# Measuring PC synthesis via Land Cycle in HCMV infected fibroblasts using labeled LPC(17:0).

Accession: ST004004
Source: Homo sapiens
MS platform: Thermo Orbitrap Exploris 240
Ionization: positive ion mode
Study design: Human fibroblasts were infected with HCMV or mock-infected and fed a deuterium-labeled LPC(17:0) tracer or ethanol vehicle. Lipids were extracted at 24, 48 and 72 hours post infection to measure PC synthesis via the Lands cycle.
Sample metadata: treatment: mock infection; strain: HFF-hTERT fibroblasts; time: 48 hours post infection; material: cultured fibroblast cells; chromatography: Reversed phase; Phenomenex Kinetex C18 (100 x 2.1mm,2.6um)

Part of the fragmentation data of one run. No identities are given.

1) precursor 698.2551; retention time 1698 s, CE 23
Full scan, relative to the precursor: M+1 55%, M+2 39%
228.9654; 100
221.0855; 87
217.1419; 72
424.8779; 71
297.2920; 70
673.7429; 67
369.1210; 65
492.2946; 65
633.3382; 63
387.1940; 62
101.8789; 61

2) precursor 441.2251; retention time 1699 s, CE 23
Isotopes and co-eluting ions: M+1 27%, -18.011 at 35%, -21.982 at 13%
441.2245; 100
228.9688; 4
158.1047; 4
326.2604; 4
109.0982; 3

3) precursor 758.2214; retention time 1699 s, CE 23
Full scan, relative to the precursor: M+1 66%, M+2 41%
299.0614; 100
503.1078; 64
429.0883; 63
281.0511; 47
415.0362; 42
355.0697; 38
359.0287; 34
239.0955; 18
341.0178; 15
221.0848; 12
149.0450; 10
295.1032; 9
758.2200; 9
80.9481; 7
429.1184; 6
474.9949; 6
167.0559; 5
319.6920; 5
282.9479; 5
728.3063; 5
220.7494; 5
470.3290; 5
158.9091; 4

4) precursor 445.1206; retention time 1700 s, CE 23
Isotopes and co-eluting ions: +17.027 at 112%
82.1090; 100
65.0450; 88
154.1701; 88
65.0419; 81

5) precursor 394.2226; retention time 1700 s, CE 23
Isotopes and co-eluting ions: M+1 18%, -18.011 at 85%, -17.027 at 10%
202.0659; 100
88.9781; 62
318.7935; 53
363.7894; 52
146.9250; 44
55.0484; 40
216.9940; 39

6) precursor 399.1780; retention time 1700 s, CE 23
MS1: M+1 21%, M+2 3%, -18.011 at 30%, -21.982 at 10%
399.1776; 100
76.8887; 2
113.0642; 2
248.9631; 2
109.9590; 2

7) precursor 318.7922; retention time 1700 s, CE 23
88.9781; 100
99.5877; 83
198.5468; 80
117.4627; 79
97.4636; 78
118.3152; 78
196.1217; 77
62.3154; 76
275.6986; 75
208.7288; 74
63.4976; 74

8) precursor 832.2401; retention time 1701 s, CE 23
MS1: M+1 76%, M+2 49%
355.0696; 100
299.0614; 28
429.0872; 21
228.9661; 20
281.0512; 17
221.0852; 14
149.0450; 13
510.2364; 11
241.8449; 10
167.8997; 10
135.0832; 10
653.2979; 9
551.3144; 9

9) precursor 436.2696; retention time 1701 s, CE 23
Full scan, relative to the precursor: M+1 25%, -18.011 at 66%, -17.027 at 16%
228.9612; 100
59.9695; 77
292.9587; 71
108.8754; 69
162.1415; 68

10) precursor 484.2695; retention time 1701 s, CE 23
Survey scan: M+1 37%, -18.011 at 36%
194.8448; 100
484.2737; 94
105.9441; 78
432.8041; 74
178.0394; 74
80.9203; 73
239.2615; 72

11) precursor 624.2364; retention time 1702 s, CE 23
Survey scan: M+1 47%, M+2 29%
228.9697; 100
369.1257; 80
130.9187; 71
114.1523; 65
196.9670; 65
218.7697; 65
128.9300; 64
82.0578; 60
615.7507; 60

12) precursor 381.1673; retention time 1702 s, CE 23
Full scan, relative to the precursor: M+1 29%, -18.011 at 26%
381.1671; 100
228.9714; 7
332.7850; 6
84.9056; 6
158.1411; 5

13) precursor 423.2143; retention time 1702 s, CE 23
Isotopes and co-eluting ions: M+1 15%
423.2143; 100
202.0892; 24
228.9592; 18
264.1053; 15
59.9015; 14
384.3740; 13
98.9080; 13
109.1475; 12

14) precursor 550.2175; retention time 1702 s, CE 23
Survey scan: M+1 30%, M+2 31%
301.5010; 100
369.5826; 98
391.1726; 96
287.7635; 86

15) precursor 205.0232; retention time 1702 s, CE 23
205.0232; 100
202.0774; 64
88.9782; 12
76.9879; 8
170.9594; 7
75.0951; 7

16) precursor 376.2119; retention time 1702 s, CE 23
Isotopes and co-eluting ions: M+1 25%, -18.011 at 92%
202.0774; 100
228.9646; 26
164.0732; 24
88.9782; 23
236.8698; 21
108.8643; 18
51.0141; 16

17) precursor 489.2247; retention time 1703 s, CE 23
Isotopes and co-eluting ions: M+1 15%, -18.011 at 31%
489.2249; 100
202.0783; 39
418.9928; 11
54.9849; 8
174.8993; 8
411.0141; 7

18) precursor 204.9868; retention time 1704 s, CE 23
204.9870; 100
202.0777; 66
88.9783; 25
203.0863; 13
74.9994; 12
117.0740; 11

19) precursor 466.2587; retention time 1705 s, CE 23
228.9683; 100
74.0587; 38
127.9788; 36
90.8801; 35
273.8504; 34

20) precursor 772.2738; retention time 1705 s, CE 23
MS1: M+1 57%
202.0893; 100
80.9479; 86
143.9462; 57
197.8638; 50
137.8295; 48
97.9055; 48
398.0761; 48
239.2816; 47

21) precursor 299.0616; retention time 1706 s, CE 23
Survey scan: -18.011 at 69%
278.1559; 100
256.3127; 95
239.5553; 92

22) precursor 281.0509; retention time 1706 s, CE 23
281.0523; 100
82.0048; 46
112.9671; 45

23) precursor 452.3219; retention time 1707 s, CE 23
228.9659; 100
88.9784; 15
448.2896; 15
263.8503; 13
437.3803; 13
285.0884; 12
137.9795; 11

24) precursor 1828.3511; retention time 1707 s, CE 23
228.9662; 100
202.0892; 26
1439.2559; 16
691.8030; 14
310.3832; 14
468.7797; 13

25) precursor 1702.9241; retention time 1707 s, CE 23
202.0893; 100
1246.9128; 62
1335.5697; 59
985.4950; 56
267.8466; 55
152.3884; 54
284.4749; 54
710.9713; 50

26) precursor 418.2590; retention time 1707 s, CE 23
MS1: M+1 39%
228.9687; 100
157.1904; 56
223.7574; 52
294.0078; 52
108.8681; 51
172.1376; 49
374.0313; 47
74.9755; 47
324.2962; 45
53.9523; 43

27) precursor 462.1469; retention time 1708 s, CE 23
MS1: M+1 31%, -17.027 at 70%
202.0894; 100
228.9711; 90
320.9887; 60
216.0091; 53
83.8936; 52
71.1009; 52

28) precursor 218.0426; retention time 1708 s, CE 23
218.0427; 100
86.0349; 21
61.0736; 20

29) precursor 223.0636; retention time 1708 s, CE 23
223.0634; 100
207.0326; 20
71.0197; 19
74.8931; 17
201.1721; 16

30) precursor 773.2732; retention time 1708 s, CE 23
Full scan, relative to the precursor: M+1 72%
508.5378; 100
110.1138; 88
703.5284; 86
671.1900; 80
395.0984; 76
87.0556; 73
184.8940; 73

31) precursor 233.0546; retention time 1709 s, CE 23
233.0542; 100
85.1050; 12
62.0402; 11
192.9821; 11

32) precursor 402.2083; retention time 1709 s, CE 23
228.9682; 100
202.0894; 96
103.9578; 53
74.0827; 52
231.2848; 50

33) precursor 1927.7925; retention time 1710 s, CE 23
247.8533; 100
1194.8510; 94
212.2125; 94
522.7236; 91
1389.0668; 91
385.1858; 88
770.5054; 87
1419.3677; 85
339.3313; 82
153.7426; 79
153.2492; 78
884.1790; 75
439.0321; 74
199.2687; 69

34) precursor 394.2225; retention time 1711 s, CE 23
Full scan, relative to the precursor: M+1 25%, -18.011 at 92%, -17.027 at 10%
202.0894; 100
88.9781; 84
228.9716; 76
186.0049; 73
312.2675; 68
316.3223; 68
326.8802; 67
50.0803; 67
120.1496; 66
164.9191; 65
289.0603; 63

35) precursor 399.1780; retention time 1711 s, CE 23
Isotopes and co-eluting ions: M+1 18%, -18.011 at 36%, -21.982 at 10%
399.1775; 100
228.9661; 2
58.8148; 2
51.2578; 2
64.1813; 2
88.8916; 2
103.6690; 2

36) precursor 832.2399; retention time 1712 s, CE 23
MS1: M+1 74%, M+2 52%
355.0703; 100
299.0618; 26
239.0954; 16
359.0312; 15
221.0846; 13
228.9717; 12
228.9594; 12
281.0513; 10
503.1111; 10
648.0303; 10
429.0889; 9
502.9582; 9
567.9716; 9
264.7304; 9
585.3879; 8
219.2253; 8

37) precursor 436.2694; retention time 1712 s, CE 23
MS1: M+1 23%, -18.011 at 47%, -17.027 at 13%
228.9705; 100
76.8823; 93
115.0165; 92
333.2775; 88
147.1044; 87
365.2856; 87
232.1481; 81

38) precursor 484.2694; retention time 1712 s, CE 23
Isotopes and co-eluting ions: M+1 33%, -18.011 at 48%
484.2746; 100
202.0896; 85
228.9679; 73
395.7262; 50
123.8621; 50
237.7539; 47
102.1422; 46
162.0643; 45
68.8919; 45
191.1607; 42
447.2034; 41
247.8607; 40

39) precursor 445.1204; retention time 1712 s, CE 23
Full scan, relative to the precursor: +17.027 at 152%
69.9714; 100
70.1931; 100
98.4688; 94
131.7420; 92
103.4515; 92
114.2420; 91
59.2946; 87
118.1798; 83
109.2899; 81
67.1892; 79

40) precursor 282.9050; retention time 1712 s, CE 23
202.0893; 100
110.5639; 81
95.3083; 72
110.5591; 68
149.3026; 68
125.6275; 63
120.1817; 62
184.0789; 59
103.1751; 57

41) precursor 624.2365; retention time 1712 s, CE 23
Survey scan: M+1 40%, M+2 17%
202.0894; 100
228.9672; 88
367.6831; 54
464.0037; 52
312.2290; 51
468.2432; 50
488.8835; 47
115.9594; 44

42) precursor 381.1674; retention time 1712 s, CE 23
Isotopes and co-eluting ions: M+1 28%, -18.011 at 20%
381.1671; 100
145.0851; 6
228.9719; 6
200.7606; 6
88.9780; 6
268.1359; 5
258.0384; 5

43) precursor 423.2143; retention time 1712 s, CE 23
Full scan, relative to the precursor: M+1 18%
423.2131; 100
345.3398; 12
337.8085; 12
78.9390; 11
77.0737; 10
178.1662; 9
77.0771; 9
73.0557; 9

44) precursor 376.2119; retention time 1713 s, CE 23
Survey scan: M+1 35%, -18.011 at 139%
202.0894; 100
88.9784; 77
74.0029; 63
98.1092; 51

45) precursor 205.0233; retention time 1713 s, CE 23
205.0233; 100
88.9782; 17
202.0894; 10
147.0243; 6

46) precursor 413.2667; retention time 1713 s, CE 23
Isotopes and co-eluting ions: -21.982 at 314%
413.2666; 100
228.9624; 17
67.9543; 10
237.9052; 9
207.8828; 9
188.1131; 8
221.0630; 8
53.9324; 8

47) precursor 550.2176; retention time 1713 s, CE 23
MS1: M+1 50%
209.0540; 100
472.3230; 88
228.9614; 81
114.9135; 81
544.4440; 80
205.0577; 76
73.9192; 73
343.7501; 72
132.9479; 71

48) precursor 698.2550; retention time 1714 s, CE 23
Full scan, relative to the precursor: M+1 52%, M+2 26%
228.9644; 100
295.1033; 92
499.0352; 66
264.0699; 56
272.2270; 56
78.0198; 53
255.9790; 53

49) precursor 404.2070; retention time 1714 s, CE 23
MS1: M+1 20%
228.9590; 100
228.9706; 89
229.1640; 72
91.0630; 67
308.9715; 64
280.0336; 64
51.9106; 58
231.2352; 57
125.0307; 55

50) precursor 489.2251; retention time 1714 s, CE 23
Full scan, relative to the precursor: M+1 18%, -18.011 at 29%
489.2250; 100
228.9660; 57
253.2062; 9
391.9142; 9
325.1400; 8
103.0344; 8
137.9210; 7
183.0875; 7
229.9006; 7

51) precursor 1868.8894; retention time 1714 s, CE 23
1718.0950; 100
901.3096; 100
624.2108; 97
167.9050; 93
268.0071; 92
763.2906; 89
